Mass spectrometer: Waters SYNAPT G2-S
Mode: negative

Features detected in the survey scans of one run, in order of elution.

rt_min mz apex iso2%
5.26 435.217 1.2e3 -
5.26 270.046 7.1e2 -
5.26 399.161 3.3e2 -
5.26 441.170 3.1e2 -
5.26 116.928 2.7e2 -
5.26 283.152 2.4e2 -
5.28 373.181 1.2e3 -
5.28 475.081 9.0e2 -
5.28 269.137 7.7e2 -
5.28 527.027 3.7e2 -
5.30 245.137 1.4e3 -
5.30 270.131 8.8e2 -
5.30 282.132 6.1e2 -
5.30 457.155 4.0e2 -
5.30 299.183 3.9e2 -
5.31 473.139 4.5e3 -
5.31 339.105 1.3e3 -
5.31 256.153 9.7e2 -
5.31 130.965 6.1e2 -
5.34 266.137 2.9e3 -
5.34 263.127 9.0e2 -
5.34 459.217 7.6e2 -
5.34 558.129 5.6e2 -
5.34 289.163 4.0e2 -
5.34 268.152 2.8e2 -
5.34 558.199 2.7e2 -
5.36 456.151 1.4e3 -
5.36 259.095 6.2e2 -
5.36 271.114 5.1e2 -
5.36 142.123 4.6e2 -
5.36 381.224 3.1e2 -
5.36 306.057 2.7e2 -
5.38 254.099 8.9e2 -
5.38 157.122 5.9e2 -
5.38 513.068 4.8e2 -
5.38 343.135 4.5e2 -
5.38 199.132 2.9e2 -
5.39 433.108 2.5e3 -
5.39 463.248 5.1e2 -
5.39 323.195 4.9e2 -
